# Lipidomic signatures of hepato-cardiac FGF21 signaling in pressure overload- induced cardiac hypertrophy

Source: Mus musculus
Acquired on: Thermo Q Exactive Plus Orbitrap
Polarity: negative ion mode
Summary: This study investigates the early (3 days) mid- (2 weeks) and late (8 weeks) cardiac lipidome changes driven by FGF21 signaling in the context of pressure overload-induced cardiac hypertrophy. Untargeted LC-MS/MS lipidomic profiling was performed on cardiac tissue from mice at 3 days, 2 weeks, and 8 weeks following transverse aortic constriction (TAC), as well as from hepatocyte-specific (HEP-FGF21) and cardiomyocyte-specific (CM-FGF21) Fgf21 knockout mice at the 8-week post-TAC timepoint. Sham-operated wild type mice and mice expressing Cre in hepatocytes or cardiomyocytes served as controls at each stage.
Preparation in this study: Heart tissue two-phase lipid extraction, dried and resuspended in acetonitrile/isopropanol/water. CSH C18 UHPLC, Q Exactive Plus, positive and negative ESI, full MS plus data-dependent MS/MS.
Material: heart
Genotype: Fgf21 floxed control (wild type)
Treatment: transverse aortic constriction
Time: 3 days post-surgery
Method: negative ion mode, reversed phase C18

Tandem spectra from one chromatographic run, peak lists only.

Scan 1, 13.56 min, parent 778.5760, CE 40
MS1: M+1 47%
78.957,28.5 140.010,7.2 243.788,7.0 255.233,14.9 303.233,100.0 331.267,9.6 356.842,8.2 405.918,7.5 416.235,9.3 492.347,8.5 553.108,7.0 778.580,26.8

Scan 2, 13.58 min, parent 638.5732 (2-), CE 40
157.378,11.6 277.344,14.0 301.132,12.5 336.330,23.4 338.112,16.2 564.755,13.2 592.568,100.0 793.221,13.5 897.958,13.6 949.483,16.5

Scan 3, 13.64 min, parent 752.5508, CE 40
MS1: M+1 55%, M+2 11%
99.924,2.6 115.919,100.0 116.927,3.1 158.974,25.4

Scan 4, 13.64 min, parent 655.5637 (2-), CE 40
96.593,100.0 98.918,54.5 101.654,47.9 104.468,53.3 591.811,63.2 1046.401,75.8

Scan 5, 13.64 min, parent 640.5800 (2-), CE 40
122.085,2.6 158.596,2.7 196.188,2.5 237.222,5.2 239.227,2.7 280.281,2.6 290.633,2.9 294.289,5.0 309.426,2.6 310.316,3.0 336.327,6.4 336.888,2.7 337.330,16.2 338.335,9.7 380.413,2.6 397.015,2.8 592.570,3.6 593.576,5.0 594.575,100.0 1198.909,3.4

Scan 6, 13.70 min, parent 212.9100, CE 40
68.994,4.4 112.984,3.4 116.994,2.7 118.923,100.0 144.990,3.1 152.995,2.8 164.995,3.0 172.985,2.3 173.001,2.4 192.990,10.1 193.008,2.4 212.910,26.0

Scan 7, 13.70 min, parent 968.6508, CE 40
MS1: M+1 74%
99.924,2.8 115.919,100.0 116.927,3.6 158.974,23.6

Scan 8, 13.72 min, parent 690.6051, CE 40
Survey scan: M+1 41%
103.053,2.3 115.919,2.6 235.207,7.3 261.223,4.2 264.235,2.2 347.333,4.1 364.361,3.9 388.361,3.0 390.376,24.5 406.366,2.7 438.144,2.0 565.203,2.1 614.589,3.3 644.600,100.0

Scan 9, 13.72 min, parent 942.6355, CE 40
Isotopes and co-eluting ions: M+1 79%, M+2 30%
115.919,100.0 116.927,3.9 158.974,23.5

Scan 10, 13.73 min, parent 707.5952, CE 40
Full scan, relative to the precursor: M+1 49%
61.987,100.0

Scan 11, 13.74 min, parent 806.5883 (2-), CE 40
115.919,100.0 116.919,42.6 116.927,8.1 117.917,17.1 158.975,33.5 159.975,16.6 160.973,4.5 255.233,9.6 283.264,5.5 305.248,8.2 329.248,5.6 359.298,21.6 384.842,4.5 473.281,4.3 609.547,4.2 628.531,8.8 746.583,21.8 755.786,4.1 760.624,6.9 1157.943,5.0

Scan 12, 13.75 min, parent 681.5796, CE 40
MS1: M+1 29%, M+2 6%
61.987,100.0

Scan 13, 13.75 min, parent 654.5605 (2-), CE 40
94.192,86.2 103.882,85.0 139.031,88.5 145.871,79.3 391.993,86.1 626.678,88.2 648.438,87.5 654.565,100.0 1284.748,96.9

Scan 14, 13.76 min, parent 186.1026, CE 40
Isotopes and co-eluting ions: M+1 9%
56.958,2.3 61.987,3.2 70.062,3.8 92.994,4.1 99.924,3.1 100.944,5.8 115.919,26.5 116.994,3.7 127.888,3.9 142.897,3.0 145.076,6.4 158.891,3.3 162.921,2.3 166.991,4.0 170.072,16.1 182.969,2.1 186.103,100.0

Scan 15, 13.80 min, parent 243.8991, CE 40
61.987,100.0 99.924,5.3 115.919,76.4 116.927,4.0 119.922,5.0 128.871,2.3 151.911,2.8 158.974,11.1 159.892,3.6 197.906,19.9 215.846,6.1 216.782,2.6 217.901,3.5 243.900,25.5

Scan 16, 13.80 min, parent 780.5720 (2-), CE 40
115.919,100.0 116.919,36.5 116.927,10.2 117.917,34.2 158.974,29.7 159.974,14.3 166.759,9.0 180.669,10.1 279.237,11.0 305.249,68.8 333.280,22.3 438.021,11.1 941.987,11.5

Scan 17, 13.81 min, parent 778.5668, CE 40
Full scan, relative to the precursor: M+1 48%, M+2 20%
115.919,100.0 158.975,21.8 180.184,2.9 255.234,5.2 303.232,3.3 418.924,3.3 550.637,3.2 685.219,3.9 697.668,3.3

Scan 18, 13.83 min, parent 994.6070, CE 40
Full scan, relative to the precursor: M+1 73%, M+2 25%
71.018,5.1 78.957,62.2 83.903,5.9 89.924,17.2 90.922,45.6 90.932,100.0 91.930,97.5 93.945,18.6 107.925,32.7 109.940,22.7 109.949,5.4 146.922,15.7 147.921,8.3 149.936,88.9 156.031,5.4 192.928,25.0 193.926,67.0 295.204,6.5 455.436,6.8 604.346,15.8 680.814,6.6 720.094,6.3 843.521,12.5 888.587,25.5

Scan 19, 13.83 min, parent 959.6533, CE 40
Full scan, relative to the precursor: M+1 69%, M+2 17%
99.924,3.0 115.919,100.0 116.927,2.8 158.974,35.4

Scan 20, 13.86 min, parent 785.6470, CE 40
78.957,100.0 168.042,20.8 785.656,46.9

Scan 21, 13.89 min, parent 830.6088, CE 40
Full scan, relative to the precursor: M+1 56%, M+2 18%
59.012,5.7 78.957,45.6 115.919,6.1 140.010,7.1 196.036,9.0 283.243,26.2 310.010,6.8 327.233,100.0 520.378,21.1 815.358,6.9 830.611,60.6

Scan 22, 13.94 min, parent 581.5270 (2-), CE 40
82.432,81.7 96.602,86.4 195.024,83.5 589.494,100.0

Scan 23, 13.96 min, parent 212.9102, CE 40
68.994,6.0 112.984,4.8 116.995,2.5 118.923,100.0 144.990,2.3 164.996,3.3 173.001,2.7 192.990,7.2 193.008,2.5 212.910,20.8

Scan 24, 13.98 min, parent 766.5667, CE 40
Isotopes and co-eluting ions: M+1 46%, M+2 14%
99.924,3.3 115.919,100.0 116.927,3.5 158.974,23.9

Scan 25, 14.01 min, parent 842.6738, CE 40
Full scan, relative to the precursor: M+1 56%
59.012,19.0 71.012,37.3 85.028,5.3 89.023,28.7 101.023,29.6 113.023,13.2 115.920,5.6 119.034,19.0 179.055,8.7 378.375,20.9 481.195,5.5 552.385,6.0 634.618,52.1 796.669,100.0

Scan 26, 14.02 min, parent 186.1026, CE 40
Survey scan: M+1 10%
61.987,8.0 72.014,2.3 92.994,3.1 99.924,7.3 100.944,8.6 104.944,2.5 115.919,50.3 116.995,5.8 127.888,2.9 131.863,2.3 142.897,7.3 145.076,4.9 158.892,5.8 165.999,3.0 166.991,5.3 170.071,26.0 186.103,100.0

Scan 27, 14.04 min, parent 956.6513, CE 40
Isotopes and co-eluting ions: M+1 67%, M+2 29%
115.919,100.0 116.927,3.5 158.974,28.7 376.238,2.1 412.214,2.2 459.369,2.1 595.214,2.1

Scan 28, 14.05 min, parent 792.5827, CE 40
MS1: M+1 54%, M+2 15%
99.924,3.8 115.919,100.0 116.927,2.8 158.974,23.9

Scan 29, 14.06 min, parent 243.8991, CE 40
61.987,100.0 115.919,36.1 158.974,5.8 197.906,16.6 217.901,2.4 243.900,21.3

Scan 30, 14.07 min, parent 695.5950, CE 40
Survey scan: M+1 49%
61.987,100.0 115.919,13.1 158.975,2.9

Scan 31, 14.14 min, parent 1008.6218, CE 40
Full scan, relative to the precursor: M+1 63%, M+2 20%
72.003,5.5 72.997,5.8 78.957,53.5 89.924,14.7 90.922,56.5 90.932,100.0 91.930,88.6 93.946,17.2 107.925,30.2 108.932,7.1 109.941,16.2 122.984,6.2 147.920,8.5 149.936,89.3 172.021,6.2 192.928,31.8 193.926,54.6 292.362,5.4 327.235,7.0 355.900,5.3 442.697,6.0 618.361,17.6 661.247,9.1 902.593,35.6

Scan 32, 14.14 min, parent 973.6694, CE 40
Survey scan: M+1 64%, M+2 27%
99.924,3.5 115.919,100.0 116.927,3.4 158.974,35.9

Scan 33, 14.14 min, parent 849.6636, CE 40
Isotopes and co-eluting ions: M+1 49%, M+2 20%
78.957,100.0 117.835,3.1 168.042,27.8 328.004,3.2 602.757,3.1 769.580,4.0 799.671,59.6

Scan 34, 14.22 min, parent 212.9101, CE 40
68.994,3.8 112.984,5.4 118.923,100.0 164.996,2.7 192.990,7.6 193.008,2.3 212.910,25.9

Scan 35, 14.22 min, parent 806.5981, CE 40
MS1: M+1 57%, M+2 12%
99.924,3.6 115.919,100.0 116.927,2.9 158.974,24.1

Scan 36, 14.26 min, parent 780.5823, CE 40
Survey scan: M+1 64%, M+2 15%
99.924,3.4 115.919,100.0 116.927,2.8 158.974,21.6

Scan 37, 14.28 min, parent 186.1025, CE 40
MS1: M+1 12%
61.987,6.2 70.062,4.1 92.994,4.8 99.924,7.0 100.944,8.5 115.919,47.9 116.995,4.9 127.888,2.8 135.123,2.5 142.897,3.4 145.076,4.9 158.892,5.0 166.990,3.8 170.072,20.6 186.103,100.0

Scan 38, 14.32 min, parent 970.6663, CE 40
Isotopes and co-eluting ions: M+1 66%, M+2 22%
99.924,2.6 115.919,100.0 116.927,3.2 158.974,25.7

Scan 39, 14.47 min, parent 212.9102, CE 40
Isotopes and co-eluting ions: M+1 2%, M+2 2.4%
68.994,4.8 112.984,3.4 116.995,2.7 118.923,100.0 164.996,2.8 172.985,2.0 173.001,2.0 192.990,6.2 212.910,25.4

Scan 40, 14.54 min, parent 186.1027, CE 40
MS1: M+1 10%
61.987,10.1 70.961,2.8 92.994,3.1 99.924,9.9 100.945,16.4 101.923,3.7 111.893,2.9 115.919,66.2 116.994,5.5 127.888,4.3 142.897,7.9 145.075,4.6 158.892,6.4 166.992,4.4 170.071,20.2 186.103,100.0

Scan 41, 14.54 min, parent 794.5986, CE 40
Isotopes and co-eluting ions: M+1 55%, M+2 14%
99.924,2.0 115.919,100.0 116.927,2.1 158.974,25.4

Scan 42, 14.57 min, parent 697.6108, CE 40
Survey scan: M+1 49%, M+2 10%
61.987,100.0

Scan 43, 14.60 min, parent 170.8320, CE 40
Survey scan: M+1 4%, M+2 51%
61.987,6.7 92.994,11.2 102.017,1.3 104.994,13.1 120.989,3.3 126.881,1.5 127.075,2.0 142.991,9.0 151.000,3.4 159.963,1.6 170.832,100.0

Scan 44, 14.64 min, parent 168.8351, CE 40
92.994,12.4 100.945,6.9 104.994,10.1 120.989,10.4 125.059,6.3 125.096,6.8 128.994,19.5 148.985,8.6 168.835,100.0

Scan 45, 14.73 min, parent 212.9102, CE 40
68.994,4.7 112.984,4.3 116.995,2.1 118.923,100.0 164.996,2.2 192.989,5.5 212.910,25.1

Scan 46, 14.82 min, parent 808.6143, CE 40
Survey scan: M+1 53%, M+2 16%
99.924,3.1 115.919,100.0 116.927,2.8 158.974,25.4

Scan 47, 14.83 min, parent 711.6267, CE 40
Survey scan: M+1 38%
61.987,100.0

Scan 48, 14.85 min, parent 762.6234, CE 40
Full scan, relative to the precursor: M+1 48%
68.994,100.0 72.046,7.3 77.960,4.9 112.984,93.2 613.176,6.7

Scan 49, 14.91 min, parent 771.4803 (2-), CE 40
107.334,2.2 131.206,2.4 152.995,29.6 173.083,2.2 279.233,100.0 280.237,8.8 283.242,13.1 327.233,36.7 328.238,3.9 415.227,28.1 463.227,9.9 616.365,4.2 1215.734,5.6 1216.734,3.0 1278.605,2.5

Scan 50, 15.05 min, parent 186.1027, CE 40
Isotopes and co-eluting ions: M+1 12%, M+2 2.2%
70.062,4.4 78.879,2.8 92.994,3.1 116.995,4.5 125.096,2.9 142.898,3.1 145.076,7.0 158.892,4.0 170.071,17.3 186.103,100.0

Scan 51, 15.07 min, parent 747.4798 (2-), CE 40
152.995,18.6 279.233,100.0 280.236,7.7 283.242,3.9 327.233,10.7 415.227,19.2 416.229,2.0 423.328,3.6 463.227,2.7 1167.728,2.9 1215.728,3.2
